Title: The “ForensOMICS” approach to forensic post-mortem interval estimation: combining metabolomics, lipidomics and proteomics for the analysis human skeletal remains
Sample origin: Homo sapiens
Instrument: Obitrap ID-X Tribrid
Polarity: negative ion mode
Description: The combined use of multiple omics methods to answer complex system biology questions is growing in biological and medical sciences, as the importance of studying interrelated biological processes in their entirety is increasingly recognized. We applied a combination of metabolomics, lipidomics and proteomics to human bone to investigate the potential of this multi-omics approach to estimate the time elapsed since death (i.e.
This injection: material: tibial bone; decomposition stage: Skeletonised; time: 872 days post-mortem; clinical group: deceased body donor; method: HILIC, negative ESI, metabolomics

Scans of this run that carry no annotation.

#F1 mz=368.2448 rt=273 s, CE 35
84.9116 11
156.9977 9
183.0495 23
199.0445 34
201.2061 8
224.0759 83
268.0652 23
296.0964 54
324.0918 100

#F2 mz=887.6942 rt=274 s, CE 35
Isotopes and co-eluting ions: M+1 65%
121.8614 13
164.8534 16
168.0420 22
209.8094 18
222.9223 19
344.6692 18
440.3290 23
628.6919 20
827.6254 100
887.6888 62

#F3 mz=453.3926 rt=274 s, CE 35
112.9849 57
166.8434 5
180.9117 6
180.9722 8
195.7707 7
227.2006 100
248.8989 15
248.9595 15
316.8858 10
436.0381 6

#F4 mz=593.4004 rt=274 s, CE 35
95.1016 29
98.8925 32
173.9866 30
184.8469 31
218.1564 32
223.8728 28
281.2469 83
292.0135 31
311.2208 100
507.7240 34
571.3124 30
593.3965 52

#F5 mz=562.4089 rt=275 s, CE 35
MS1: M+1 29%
178.9123 41
250.2025 38
256.8716 49
279.2330 100
298.2728 87
338.2760 44
370.8208 40

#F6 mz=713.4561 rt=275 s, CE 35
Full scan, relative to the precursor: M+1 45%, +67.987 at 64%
112.9857 58
143.0062 12
158.9753 10
193.1327 11
270.2120 11
281.2491 92
295.2283 47
497.2274 10
497.5486 10
502.5195 12
533.2820 14
599.4686 42
645.4742 100

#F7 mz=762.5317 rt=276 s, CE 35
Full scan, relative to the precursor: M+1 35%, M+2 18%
144.9851 10
182.1542 13
182.2107 12
192.1724 13
281.2470 100
295.2261 54
304.0677 13
368.2282 15
577.4811 89

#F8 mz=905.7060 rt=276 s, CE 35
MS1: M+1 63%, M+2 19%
126.1217 12
148.0288 12
158.8048 16
171.1021 18
179.1298 14
196.0246 14
202.8663 13
261.7467 18
281.2471 49
293.2110 24
311.2210 87
371.4164 18
588.7629 15
593.4783 20
599.1107 18
623.4495 25
647.6254 16
736.7618 19
905.7049 100

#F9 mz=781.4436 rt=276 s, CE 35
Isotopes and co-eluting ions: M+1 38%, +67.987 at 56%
85.8696 11
108.8647 13
108.9328 16
112.0256 13
112.9849 58
113.0838 15
113.8485 14
114.9597 14
120.0348 14
127.0415 14
198.7645 22
208.1871 20
280.7310 24
281.2469 94
293.8048 28
295.2257 57
331.3884 21
337.3752 28
348.6511 22
478.0215 23
493.4574 24
599.4637 49
645.4687 100

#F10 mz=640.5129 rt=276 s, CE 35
137.9796 31
223.2262 26
227.2000 40
251.1284 32
267.2831 31
305.9077 27
576.4977 100

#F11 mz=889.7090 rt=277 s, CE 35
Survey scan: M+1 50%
101.9099 10
132.8462 13
135.0013 12
161.1080 15
252.8002 15
265.7189 19
281.2476 45
298.7076 18
311.2205 19
347.6812 17
608.3133 20
685.2284 20
829.6266 22
889.7084 100

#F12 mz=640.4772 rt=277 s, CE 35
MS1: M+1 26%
115.1289 35
227.2004 48
294.7072 39
469.9934 35
516.5234 35
536.9379 31
564.0469 39
576.4983 100

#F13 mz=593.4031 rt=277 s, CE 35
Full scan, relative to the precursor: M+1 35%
104.8533 52
168.0332 53
275.7943 49
281.2466 73
303.2534 48
311.2221 100
401.7914 67
506.7998 51
593.3947 59

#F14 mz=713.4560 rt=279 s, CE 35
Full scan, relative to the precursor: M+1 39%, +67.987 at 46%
112.9856 91
181.8850 15
245.1034 15
249.2179 19
262.1455 17
281.2492 100
295.2289 58
350.9481 16
430.3913 16
599.4679 62
645.4733 98

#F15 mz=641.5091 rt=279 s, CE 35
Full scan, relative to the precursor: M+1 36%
164.8124 20
281.2474 29
313.2361 39
463.2721 100
505.3181 96
551.9145 20
575.1235 20
595.3683 94
595.4904 35
624.6255 18

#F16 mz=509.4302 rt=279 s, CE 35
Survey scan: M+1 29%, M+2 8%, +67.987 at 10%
135.0477 18
174.9549 27
190.0828 19
199.1808 49
241.8226 19
250.2280 18
463.4254 100

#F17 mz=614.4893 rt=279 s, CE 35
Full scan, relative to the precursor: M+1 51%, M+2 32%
82.0140 32
113.1534 32
281.2468 43
282.2505 50
433.9720 38
549.2451 38
578.4858 100
594.5985 32
614.4875 82

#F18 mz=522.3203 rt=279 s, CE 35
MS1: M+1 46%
195.9023 87
399.1177 91
456.9369 100
478.4147 91
496.7409 87

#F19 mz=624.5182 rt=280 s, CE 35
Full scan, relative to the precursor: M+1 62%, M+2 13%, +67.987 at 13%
158.9745 5
167.8265 4
171.1015 5
246.1481 4
281.2471 62
282.2506 68
295.2263 29
296.2296 19
297.2432 6
313.2366 8
314.2415 9
322.2727 5
423.0838 5
515.6097 5
578.4854 100
578.5264 6

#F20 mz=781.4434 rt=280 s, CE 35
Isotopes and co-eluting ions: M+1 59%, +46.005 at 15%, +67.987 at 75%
89.0065 14
99.9554 15
100.9861 16
103.8731 16
105.9807 15
110.9098 15
112.0167 15
112.9850 47
129.0630 23
131.0325 17
158.8383 24
169.0131 22
180.8613 23
281.2465 79
350.0104 24
406.1221 28
437.8645 29
442.7065 26
456.4464 27
504.7609 26
645.4671 100

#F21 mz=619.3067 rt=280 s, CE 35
100.9330 76
104.0890 32
104.9381 26
115.9200 43
129.0332 33
133.0378 34
158.9747 86
238.8236 31
241.1120 32
255.2312 41
278.9143 35
281.2477 100
291.1944 33
380.3991 33
391.0316 31
573.4500 33

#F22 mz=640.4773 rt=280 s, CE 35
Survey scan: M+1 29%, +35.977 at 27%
83.9070 98
119.9020 82
233.1293 81
268.3153 82
274.2076 73
277.8712 82
374.9949 83
445.2246 100

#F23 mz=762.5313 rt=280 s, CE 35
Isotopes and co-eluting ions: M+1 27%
89.1270 7
93.9660 6
114.9147 8
115.9202 13
158.9752 12
180.0175 13
212.2457 14
281.2470 70
295.2267 49
371.0186 14
448.9763 17
556.7076 16
577.4814 100
616.2574 15
616.3174 17

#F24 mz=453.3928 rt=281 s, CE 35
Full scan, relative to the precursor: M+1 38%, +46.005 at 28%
112.9849 40
122.1446 3
132.9415 3
180.9115 3
180.9718 6
227.2004 100
248.8982 7
248.9592 12
255.1701 3
283.7610 3
316.1176 3
351.9414 3

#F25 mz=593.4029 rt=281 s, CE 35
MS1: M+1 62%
311.2216 100
440.9957 44

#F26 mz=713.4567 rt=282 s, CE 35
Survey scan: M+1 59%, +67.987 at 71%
102.9659 21
104.9145 21
112.9857 71
153.1989 21
158.8966 21
172.8223 25
281.2491 83
295.2280 57
392.6816 21
599.4641 34
610.3985 26
645.4743 100
661.8184 21

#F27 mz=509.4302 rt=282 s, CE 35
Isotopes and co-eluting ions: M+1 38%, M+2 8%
104.8539 26
127.9642 28
147.9487 24
174.9550 47
199.1807 45
207.1783 31
304.9133 37
310.9649 26
463.4244 100

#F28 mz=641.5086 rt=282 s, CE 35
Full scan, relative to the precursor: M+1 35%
100.9330 12
169.1897 12
181.0994 11
242.9976 10
281.2471 35
313.2367 44
364.0055 12
463.2715 100
505.3189 64
595.3687 57
595.4929 42
616.8667 13

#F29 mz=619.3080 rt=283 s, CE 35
100.9330 75
115.9202 48
158.9742 43
191.8698 33
207.9909 34
230.1757 39
255.2313 47
271.9696 37
281.2474 100
379.4028 37
459.2555 36
521.6677 40
547.6862 37
577.9173 35
613.9828 42

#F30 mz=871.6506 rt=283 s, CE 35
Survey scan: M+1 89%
98.9708 3
121.8526 4
153.1653 4
168.0420 18
295.2216 5
352.4004 6
380.3909 6
445.7439 6
448.4432 7
516.1586 5
632.0776 6
811.6306 100

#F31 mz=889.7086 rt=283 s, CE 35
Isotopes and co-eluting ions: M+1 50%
104.9036 8
113.9502 10
181.9277 16
277.7733 20
281.2472 17
295.2274 16
311.2214 25
452.8608 17
585.0367 16
593.4756 19
623.1731 18
714.8817 18
889.7078 100

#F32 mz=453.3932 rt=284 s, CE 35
67.9877 7
104.9394 9
112.9850 100
146.0709 7
151.9395 7
180.9115 14
180.9720 21
189.9664 7
227.2003 54
248.8984 20
248.9594 29
367.0370 8

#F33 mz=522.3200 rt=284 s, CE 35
72.3239 22
94.6876 22
122.3778 23
155.7024 20
160.7718 19
173.4024 100
173.4119 46
182.0842 20
232.3627 20
320.3555 21
413.1436 21

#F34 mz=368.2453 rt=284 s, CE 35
104.9046 9
140.9868 8
156.9975 13
183.0496 14
191.9774 9
195.8521 9
199.0441 19
205.1426 10
224.0760 61
236.0383 11
252.0122 10
266.0143 12
268.0658 17
296.0965 51
324.0917 100

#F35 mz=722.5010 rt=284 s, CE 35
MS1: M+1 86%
88.8936 28
100.9337 100
115.9207 45
128.0777 24
134.0395 24
136.1223 21
158.9757 76
159.0155 23
163.9389 24
172.8008 25
186.9946 20
195.1266 22
354.1073 22
447.7287 26
586.2036 24
628.9548 23

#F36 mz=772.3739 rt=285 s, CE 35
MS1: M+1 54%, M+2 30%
89.0078 11
94.0154 11
94.1284 12
94.8883 12
100.9329 89
100.9360 15
115.9203 19
117.0662 16
158.9745 83
163.1723 20
180.2131 24
186.1761 20
407.6685 23
439.1526 23
462.2838 98
465.3825 26
509.7577 24
521.1655 26
594.3815 100
641.8335 26
677.7986 26
726.4771 70

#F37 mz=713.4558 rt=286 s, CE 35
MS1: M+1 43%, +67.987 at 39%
93.0835 16
110.9198 13
112.9856 70
114.0405 14
279.7617 13
281.2491 100
295.2287 46
577.4842 30
599.4659 37
645.4734 97
696.9753 15

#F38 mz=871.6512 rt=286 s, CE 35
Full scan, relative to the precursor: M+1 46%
98.9289 3
138.8627 4
164.1413 5
168.0419 15
253.7421 5
399.8886 6
503.5155 6
533.1721 6
811.6301 100
855.1613 6

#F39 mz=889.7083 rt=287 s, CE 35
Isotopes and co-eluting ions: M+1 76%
102.8828 8
115.8741 11
126.8634 12
172.0120 15
281.2473 38
290.7623 16
295.2257 30
309.9924 15
311.2210 23
324.8905 17
361.2956 18
436.0809 17
607.4546 24
630.6411 19
816.6790 19
889.7074 100

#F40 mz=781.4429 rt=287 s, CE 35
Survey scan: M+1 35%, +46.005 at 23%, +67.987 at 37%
112.9848 29
116.9043 10
119.9967 14
133.9213 12
148.1642 13
176.0422 17
219.0907 15
227.8044 15
281.2470 54
295.2258 31
327.9216 18
373.9049 17
415.4549 21
645.4688 100
730.8200 19
759.0247 20

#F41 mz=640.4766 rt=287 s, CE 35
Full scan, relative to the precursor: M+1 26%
81.1117 100
100.1018 94
118.0970 91
252.1804 87
291.3549 92
387.8831 93
604.2881 98

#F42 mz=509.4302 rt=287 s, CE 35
108.9214 27
140.1521 28
150.1899 30
152.8641 34
174.9551 52
215.8896 28
286.3324 34
304.9120 42
351.4117 30
363.0239 30
366.4160 33
413.1205 32
463.4246 100
493.8837 32
505.8326 31

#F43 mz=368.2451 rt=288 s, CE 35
73.9806 7
75.0045 9
76.9169 8
122.9807 9
161.1083 8
177.9995 9
181.0336 12
183.0498 18
199.0448 18
224.0759 51
226.0187 13
251.9977 11
268.0653 15
296.0963 50
315.7378 9
324.0916 100
348.9826 8

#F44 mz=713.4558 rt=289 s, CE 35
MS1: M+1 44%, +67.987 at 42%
112.9857 66
281.2489 100
290.1834 17
295.2280 60
395.7628 16
471.3566 17
545.2850 14
577.4854 21
599.4648 39
645.4730 97

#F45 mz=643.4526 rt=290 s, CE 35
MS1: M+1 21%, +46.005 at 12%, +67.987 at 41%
77.0802 8
140.9757 9
167.8361 9
190.7971 9
202.1039 9
214.0739 10
227.1436 9
281.2473 71
293.2110 33
311.2217 23
575.4652 27
597.3651 13
643.4529 100

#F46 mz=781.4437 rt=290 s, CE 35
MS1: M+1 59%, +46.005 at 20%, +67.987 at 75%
85.9805 23
104.9347 34
112.9849 66
116.8704 30
159.0539 36
159.0615 36
281.2463 86
295.2251 75
341.7746 46
480.6645 53
564.1783 57
577.4834 80
645.4630 100

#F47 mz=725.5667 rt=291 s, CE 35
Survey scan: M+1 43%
83.0141 78
88.9790 68
89.9138 72
96.0673 71
112.9859 100
113.9952 86
118.8934 80
187.1169 72
199.2556 78
219.8062 79
236.2779 79
240.8537 74
272.2575 80
316.3383 73
509.8157 87

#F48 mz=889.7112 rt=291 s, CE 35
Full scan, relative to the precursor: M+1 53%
97.1167 7
105.0177 8
105.9667 8
115.0801 9
116.1264 8
128.8314 9
135.0323 10
151.1714 10
246.8225 12
281.2470 30
295.2259 17
311.2207 39
326.8212 12
592.3134 13
732.9876 13
889.7086 100

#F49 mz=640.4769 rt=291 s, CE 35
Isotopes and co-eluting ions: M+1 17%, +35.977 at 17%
89.0565 83
101.0092 100
112.9851 98
124.0985 73
124.9601 77
141.9610 94
157.8013 79
208.9366 81
252.7923 80

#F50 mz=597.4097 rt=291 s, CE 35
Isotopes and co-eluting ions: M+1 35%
216.9802 16
222.0298 17
255.2318 46
269.2112 69
281.2473 72
295.2281 33
313.2361 22
326.7076 17
378.3719 17
419.4165 16
551.4650 100

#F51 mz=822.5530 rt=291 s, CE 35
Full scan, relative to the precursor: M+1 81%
95.9310 15
100.9329 57
115.9203 20
158.9745 100
215.9348 29
339.3630 36
356.2736 28
502.0676 29
604.3845 30
669.7625 33
